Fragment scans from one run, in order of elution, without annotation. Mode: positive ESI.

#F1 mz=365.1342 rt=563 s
90.975[77],
149.022[16],
158.967[21],
168.038[38],
172.925[17],
182.886[29],
184.894[22],
189.050[23],
190.872[25],
198.867[10],
226.112[12],
226.956[25],
227.945[36],
244.971[33],
252.865[14],
319.051[31],
320.864[16],
340.854[15],
344.062[22],
362.382[5],
365.136[100]

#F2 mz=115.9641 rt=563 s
115.085[66],
115.968[100],
116.126[51]

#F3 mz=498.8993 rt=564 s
90.982[68],
134.999[87],
139.022[78],
158.960[70],
172.115[57],
190.896[67],
226.950[92],
226.980[100],
231.139[79],
237.101[72],
281.167[72],
285.812[53],
291.201[51],
293.949[70],
301.098[67],
307.029[93],
317.117[62],
320.856[51],
339.841[70],
345.940[68],
360.925[58],
381.813[80],
455.173[57],
480.431[53],
490.804[61],
495.846[71],
496.320[80],
496.541[55]

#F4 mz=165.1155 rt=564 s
93.962[21],
96.917[29],
107.058[44],
119.981[24],
123.071[27],
124.086[100],
147.980[11],
148.085[40],
148.166[6]

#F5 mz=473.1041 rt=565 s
101.086[45],
116.048[61],
118.053[50],
121.009[30],
128.150[47],
146.092[42],
153.001[33],
172.115[100],
173.121[42],
185.900[34],
200.958[38],
217.051[36],
283.046[33],
293.124[30],
306.827[48],
325.057[42],
329.116[34],
336.919[34],
337.116[30],
345.027[43],
403.076[32],
428.772[28],
459.164[35],
470.388[38],
471.087[41],
471.321[93],
471.398[31],
473.106[35]

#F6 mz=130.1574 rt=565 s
80.902[7],
81.996[11],
90.976[7],
97.007[10],
107.864[8],
109.131[1],
111.017[17],
114.897[7],
116.973[7],
120.024[7],
130.159[100]

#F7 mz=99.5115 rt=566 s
89.001[13],
99.508[100]

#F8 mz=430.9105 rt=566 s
90.974[34],
116.046[31],
156.948[26],
158.963[43],
162.082[32],
200.948[21],
206.890[33],
226.951[100],
227.964[24],
242.859[26],
245.306[30],
248.906[32],
287.198[21],
288.149[24],
294.943[28],
296.893[26],
298.275[22],
303.143[26],
311.306[23],
354.908[27],
361.159[36],
362.861[22],
362.926[29],
362.956[24],
391.196[22],
398.245[25],
428.303[23],
429.310[47]

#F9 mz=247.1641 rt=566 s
80.950[19],
123.870[38],
124.085[100],
135.971[35],
160.950[22],
163.973[33],
164.003[36],
165.118[31],
189.047[30],
189.120[28],
224.979[22]

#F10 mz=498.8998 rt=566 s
90.980[63],
158.965[100],
171.011[49],
184.891[44],
185.886[46],
211.100[55],
226.939[48],
226.963[70],
231.947[47],
237.968[70],
253.016[62],
260.132[39],
284.895[44],
286.182[47],
294.927[94],
357.027[66],
362.923[69],
364.909[50],
388.846[41],
395.015[50],
421.207[48],
452.378[43],
456.293[44],
456.845[44],
476.391[47],
496.399[47],
496.820[63],
497.144[59]

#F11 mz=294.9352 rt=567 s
82.946[28],
90.975[28],
115.967[24],
117.958[26],
137.091[38],
158.966[72],
159.960[34],
168.040[46],
180.921[21],
226.948[100],
227.113[24],
231.950[16],
266.107[17],
270.987[28],
293.169[16]

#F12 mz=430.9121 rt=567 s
90.978[55],
116.984[14],
158.965[48],
164.924[9],
171.094[16],
172.115[16],
184.894[23],
190.018[23],
226.950[100],
235.204[20],
243.852[16],
255.041[27],
259.114[12],
261.912[21],
294.945[21],
296.880[11],
296.938[21],
304.966[27],
306.882[12],
361.027[18],
362.928[22],
364.924[12],
366.361[10],
415.227[29],
428.255[23],
428.295[27],
429.295[37],
429.323[14]

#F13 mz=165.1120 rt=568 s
107.063[49],
119.010[63],
124.086[44],
125.068[47],
142.990[44],
147.965[48],
148.086[39],
165.111[100]

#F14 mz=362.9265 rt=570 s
90.978[49],
104.999[26],
158.964[60],
159.986[18],
167.994[16],
168.957[9],
187.104[22],
187.890[7],
190.902[20],
192.824[17],
206.125[21],
226.947[100],
227.954[25],
241.212[24],
244.956[22],
250.859[14],
294.949[18],
295.079[16],
296.888[7],
297.190[8],
297.231[19],
305.155[22],
315.100[18],
333.165[18],
349.184[18],
360.987[13],
361.165[19],
361.234[39]

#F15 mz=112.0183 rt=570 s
91.012[88],
98.013[100],
99.947[98],
102.131[52]

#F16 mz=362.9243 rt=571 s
80.951[15],
85.100[11],
90.975[74],
91.980[17],
158.962[58],
183.936[10],
184.881[16],
201.166[17],
206.896[11],
208.926[18],
226.948[100],
228.113[16],
231.044[18],
233.039[14],
237.178[21],
252.875[9],
284.887[8],
293.109[11],
294.915[15],
295.101[14],
295.121[21],
296.101[21],
307.187[19],
324.922[12],
343.948[14],
347.307[21],
348.282[13],
361.217[21]

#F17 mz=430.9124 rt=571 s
90.972[21],
108.955[28],
158.964[61],
207.016[31],
216.923[23],
226.070[28],
226.951[100],
227.000[22],
227.054[22],
227.961[25],
228.954[33],
234.032[32],
243.062[24],
253.900[31],
258.009[29],
271.002[24],
294.953[29],
306.908[28],
342.765[24],
345.879[26],
360.942[27],
372.250[30],
407.934[32],
426.099[24],
427.293[23],
429.186[35],
429.319[41],
429.362[39]

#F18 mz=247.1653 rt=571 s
117.989[32],
119.975[25],
124.088[100],
125.082[28],
125.109[17],
145.966[20],
163.971[33],
181.970[27],
189.113[24],
189.994[7],
190.021[32],
201.161[25],
204.975[27],
205.914[26],
206.162[28],
212.947[26],
213.139[13],
214.170[23]

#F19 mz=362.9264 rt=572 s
80.949[24],
90.976[35],
147.005[17],
158.965[32],
167.992[24],
190.033[13],
226.949[100],
227.195[10],
240.108[14],
247.089[14],
250.223[17],
252.872[10],
277.113[23],
296.857[5],
297.869[12],
306.166[12],
315.009[24],
345.158[19],
346.311[17],
347.107[16],
361.146[13],
361.176[20],
361.202[15],
361.327[25]

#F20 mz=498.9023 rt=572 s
90.980[28],
96.924[22],
158.960[25],
160.966[25],
171.973[31],
209.084[19],
226.952[100],
227.954[21],
246.926[19],
260.920[29],
293.950[29],
296.149[19],
296.861[27],
316.945[27],
318.856[19],
352.901[19],
362.924[39],
363.913[20],
365.104[31],
371.157[22],
383.817[24],
421.201[19],
430.917[19],
453.273[19],
457.230[21],
485.343[22],
496.371[27],
497.266[18]

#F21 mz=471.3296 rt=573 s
80.952[44],
96.043[56],
107.968[59],
116.053[52],
155.012[51],
155.964[47],
168.041[66],
172.113[78],
184.889[65],
200.954[100],
208.903[40],
216.923[56],
268.846[43],
275.164[45],
285.820[34],
288.019[36],
300.875[49],
332.817[62],
358.890[45],
371.169[46],
400.810[38],
404.940[62],
427.158[59],
427.347[40],
429.322[41],
468.228[46],
469.336[93],
469.380[91]

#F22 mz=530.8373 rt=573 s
147.017[65],
151.094[81],
158.962[74],
183.203[56],
190.019[66],
203.046[86],
224.855[71],
226.950[100],
227.039[82],
256.971[60],
274.933[45],
300.985[58],
318.866[57],
345.930[48],
362.928[62],
379.820[48],
397.066[48],
403.070[48],
413.861[58],
429.235[48],
489.081[83],
489.362[53],
503.429[44],
508.741[57],
528.318[47],
528.423[62],
528.597[70],
528.922[53]

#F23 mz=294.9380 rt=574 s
82.942[25],
90.976[48],
91.984[20],
95.087[14],
158.966[43],
168.035[14],
169.039[15],
218.812[13],
223.869[12],
226.949[100],
227.000[15],
227.951[13],
228.965[14],
248.907[11],
249.965[10],
250.878[10],
252.963[11],
253.147[6],
277.149[15],
277.179[20],
293.127[18]

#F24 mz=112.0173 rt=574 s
83.979[59],
88.000[90],
91.014[100],
97.010[32],
107.003[67],
109.023[62]

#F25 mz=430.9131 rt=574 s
80.948[32],
90.978[88],
150.943[22],
158.969[44],
174.947[32],
184.886[28],
190.025[30],
198.993[18],
216.925[23],
226.952[100],
227.006[33],
227.078[23],
227.969[22],
252.879[21],
267.037[17],
295.096[17],
296.108[24],
303.127[18],
334.949[24],
362.923[19],
363.764[24],
371.180[17],
387.045[18],
395.234[18],
414.221[18],
428.309[42],
429.243[23],
429.324[57]

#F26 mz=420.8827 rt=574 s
79.096[4],
158.962[41],
171.134[39],
207.953[35],
216.927[89],
218.928[49],
219.006[6],
219.052[39],
226.949[100],
249.874[22],
249.978[25],
284.997[27],
285.837[18],
321.128[27],
352.887[25],
352.979[37],
353.895[29],
354.909[22],
354.980[30],
375.116[37],
377.318[27],
377.885[42],
395.238[35],
406.361[19],
419.159[28],
419.224[24],
419.270[26]

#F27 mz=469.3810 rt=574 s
80.951[61],
107.963[50],
116.045[42],
128.146[49],
167.017[50],
172.116[67],
177.983[41],
184.891[34],
198.962[38],
200.946[26],
216.840[59],
216.921[34],
218.850[35],
218.923[40],
255.010[36],
262.164[33],
266.845[28],
266.985[42],
267.105[30],
296.864[29],
302.995[50],
334.196[29],
343.212[32],
421.356[45],
435.078[34],
454.090[38],
467.342[36],
469.386[100]

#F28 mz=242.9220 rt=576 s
98.967[35],
106.953[70],
107.969[100],
133.978[46],
148.082[65],
150.106[51],
168.076[78],
173.019[58],
179.970[78],
228.118[71]

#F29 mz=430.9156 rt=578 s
80.945[29],
90.977[100],
158.961[94],
162.113[36],
173.075[32],
215.917[27],
216.930[37],
226.952[97],
226.994[37],
228.945[23],
234.900[24],
243.974[27],
294.936[29],
296.984[32],
300.902[25],
302.954[27],
305.871[26],
305.968[23],
316.896[25],
330.085[24],
362.914[32],
362.944[49],
373.240[26],
389.121[27],
400.285[38],
412.802[40],
428.320[29],
429.314[66]

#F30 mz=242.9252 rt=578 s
106.953[100],
107.975[50],
108.075[31],
108.949[40],
122.103[62],
162.901[36],
165.195[36],
168.056[36],
174.028[14],
179.954[46],
181.946[34],
186.121[42],
203.000[36],
203.151[30],
219.969[30],
241.215[46]

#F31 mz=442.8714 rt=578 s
90.974[25],
107.966[32],
156.953[29],
158.970[27],
174.044[28],
184.892[17],
216.888[22],
216.923[20],
226.016[37],
226.950[25],
238.902[28],
240.897[17],
249.909[27],
262.087[25],
262.889[32],
262.918[16],
264.858[19],
271.889[22],
305.214[22],
306.897[28],
331.942[23],
334.200[22],
357.247[16],
372.829[22],
381.108[22],
420.011[20],
427.298[24],
441.322[100]

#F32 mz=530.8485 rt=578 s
113.128[36],
127.149[23],
158.971[39],
218.918[34],
226.948[100],
256.966[29],
266.842[37],
267.086[21],
279.926[30],
284.813[26],
300.165[31],
301.037[22],
318.803[27],
329.053[26],
331.209[36],
336.921[30],
342.861[23],
359.199[25],
362.918[28],
371.142[25],
383.160[31],
394.902[36],
408.283[21],
439.673[28],
460.842[21],
465.184[33],
527.401[23],
528.131[30]

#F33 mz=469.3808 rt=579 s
116.054[42],
125.026[45],
149.012[30],
168.988[29],
172.106[30],
188.870[31],
196.001[28],
206.900[26],
216.929[30],
216.955[25],
237.148[27],
258.000[26],
267.099[22],
283.105[24],
287.163[24],
288.191[31],
294.939[22],
334.408[46],
336.931[31],
346.896[36],
353.787[25],
403.062[31],
420.781[26],
445.108[29],
467.192[30],
467.412[23],
467.786[31],
469.380[100]

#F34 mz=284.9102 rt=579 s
120.987[32],
140.954[26],
157.966[30],
171.017[26],
174.863[30],
180.886[33],
186.091[28],
192.869[24],
194.864[32],
196.976[23],
202.938[37],
212.872[26],
216.921[100],
217.087[30],
218.768[24],
233.900[31],
235.919[36],
238.874[26],
240.241[36],
240.882[28],
243.142[26],
253.894[32],
261.889[24],
263.883[30],
279.893[31],
279.923[29],
283.108[38],
283.222[27]

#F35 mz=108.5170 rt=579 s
108.079[100],
108.514[92]

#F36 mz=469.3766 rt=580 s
90.976[17],
129.150[22],
158.967[24],
172.113[43],
175.036[20],
184.970[22],
200.947[17],
216.946[25],
218.924[31],
226.964[24],
232.972[26],
265.966[23],
271.208[17],
280.845[19],
288.181[18],
292.150[19],
327.122[24],
332.835[22],
338.166[21],
341.978[24],
353.013[27],
354.812[26],
402.823[20],
405.112[20],
410.201[18],
425.311[22],
431.148[19],
469.380[100]

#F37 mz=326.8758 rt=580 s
90.977[100],
146.906[41],
158.969[46],
176.969[31],
178.854[45],
205.102[35],
213.014[31],
213.052[12],
215.890[28],
228.110[40],
228.906[47],
233.905[57],
234.163[53],
238.887[31],
240.111[32],
240.863[35],
258.003[32],
261.896[57],
281.898[48],
299.102[31],
309.225[41],
325.249[48]

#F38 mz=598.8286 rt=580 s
90.980[100],
123.047[31],
134.988[47],
158.962[65],
200.954[36],
216.923[73],
226.951[57],
226.985[39],
234.121[38],
252.862[37],
258.818[29],
260.076[34],
293.875[40],
307.912[31],
311.761[29],
314.836[29],
345.346[34],
353.678[29],
362.914[31],
395.819[32],
405.945[40],
431.929[33],
460.983[29],
464.905[30],
471.382[30],
484.844[40],
531.462[32],
597.280[38]

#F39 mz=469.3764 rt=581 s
89.054[28],
90.980[24],
120.994[26],
158.957[32],
172.110[50],
185.893[17],
190.022[33],
200.956[28],
201.130[25],
209.035[24],
218.909[20],
241.141[26],
242.290[19],
252.865[28],
259.906[17],
265.962[17],
266.861[20],
267.082[20],
275.055[23],
329.222[34],
402.806[36],
404.900[30],
424.897[20],
427.174[22],
451.336[21],
467.269[23],
467.394[17],
469.378[100]

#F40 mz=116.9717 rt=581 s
76.765[100],
98.960[54],
116.974[56]

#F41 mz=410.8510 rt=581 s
88.903[63],
90.975[57],
101.061[45],
148.978[37],
172.112[100],
205.979[40],
206.082[59],
216.923[58],
218.921[42],
226.964[41],
228.155[24],
243.930[23],
269.159[12],
273.054[45],
295.082[32],
296.922[20],
300.054[25],
301.126[50],
355.239[53],
359.968[50],
371.146[45],
371.180[47],
378.299[32],
385.759[34],
396.840[29],
409.171[53],
409.209[44],
409.259[41]

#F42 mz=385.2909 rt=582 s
80.952[19],
82.946[14],
90.974[22],
132.996[20],
158.962[21],
184.897[19],
206.876[15],
225.138[12],
232.905[17],
254.864[19],
255.114[24],
258.015[15],
267.092[14],
273.070[9],
284.105[16],
316.878[5],
317.912[15],
317.940[16],
318.862[16],
324.309[9],
325.108[19],
343.137[10],
383.148[32],
383.233[23],
383.270[25],
385.295[100]

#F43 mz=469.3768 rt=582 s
80.949[14],
96.925[13],
116.057[17],
173.019[12],
178.116[10],
200.952[13],
201.869[12],
208.076[14],
216.916[10],
218.965[14],
220.913[15],
253.191[10],
254.886[10],
267.111[9],
268.966[10],
287.165[19],
287.183[11],
295.929[10],
338.096[12],
351.852[11],
353.794[13],
353.981[11],
404.088[11],
424.516[11],
466.187[9],
467.273[9],
467.381[11],
469.378[100]

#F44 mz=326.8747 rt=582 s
90.975[100],
104.016[41],
116.995[47],
120.989[34],
123.040[53],
129.052[31],
147.022[47],
158.961[81],
162.062[49],
184.880[42],
190.011[44],
208.173[61],
215.893[28],
216.931[41],
230.880[36],
245.896[64],
250.774[31],
257.080[32],
261.898[34],
264.903[66],
271.922[51],
279.900[60],
284.930[37],
303.137[53],
305.092[52],
311.195[47],
325.194[41],
325.275[39]

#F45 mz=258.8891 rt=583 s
90.974[100],
120.987[26],
158.954[43],
190.899[47],
197.023[36],
202.086[42],
213.040[40],
237.040[53],
257.181[47],
257.240[41]

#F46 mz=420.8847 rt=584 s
90.976[62],
91.037[17],
200.952[38],
211.133[50],
216.923[100],
219.092[28],
226.946[86],
226.991[13],
239.053[32],
251.016[26],
290.816[16],
294.943[38],
300.075[17],
300.809[38],
324.904[40],
324.933[18],
329.168[31],
352.894[33],
366.005[36],
374.766[36],
383.280[32],
405.344[31],
418.244[35],
419.233[77],
419.266[34]

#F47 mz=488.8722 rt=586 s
82.944[39],
98.888[44],
98.934[37],
134.998[48],
158.957[54],
184.897[42],
215.076[57],
216.908[44],
216.932[39],
218.054[42],
223.968[74],
226.946[76],
226.973[40],
287.105[50],
288.995[64],
294.949[44],
305.996[41],
309.025[45],
352.013[38],
353.067[54],
353.906[49],
363.158[41],
363.189[51],
420.793[43],
447.406[48],
463.753[40],
471.240[50],
487.280[100]

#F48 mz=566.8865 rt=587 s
87.977[44],
96.925[35],
106.947[42],
150.926[34],
177.861[41],
184.894[40],
217.925[41],
226.949[100],
263.989[62],
283.001[57],
286.833[47],
293.871[34],
295.082[40],
296.939[47],
336.016[35],
362.933[91],
364.850[53],
384.846[44],
399.994[47],
429.041[51],
430.922[46],
431.045[38],
431.930[40],
438.668[50],
482.303[64],
522.836[35],
553.429[50],
556.834[34]

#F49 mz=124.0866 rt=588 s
122.972[4],
123.053[4],
123.091[13],
123.964[7],
124.035[12],
124.086[100]

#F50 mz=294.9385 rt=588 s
79.925[2],
90.973[12],
90.997[19],
158.963[100],
159.077[10],
159.968[16],
161.018[16],
174.980[18],
179.083[14],
209.115[16],
226.950[45],
238.121[24],
247.970[11],
252.125[14],
254.118[26],
258.916[21],
268.002[11],
293.159[15],
293.271[15]

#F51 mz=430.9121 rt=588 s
90.976[18],
140.072[17],
158.963[47],
159.966[15],
160.960[15],
187.109[14],
206.879[15],
226.950[100],
226.977[17],
227.911[6],
227.961[23],
234.902[9],
240.964[11],
252.874[12],
260.884[13],
293.915[14],
294.937[14],
295.095[22],
298.867[16],
320.201[15],
333.847[11],
362.938[15],
372.214[11],
373.246[12],
386.821[10],
428.302[8],
429.218[11],
429.312[28]

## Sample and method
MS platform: maXis
Run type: blank
Method: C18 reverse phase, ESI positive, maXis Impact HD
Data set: Forensic study, swabs of hands and objects, 80 volunteers.
Tags: Forensic, Objects, Human habitat, Hands, Skin, Swab
MassIVE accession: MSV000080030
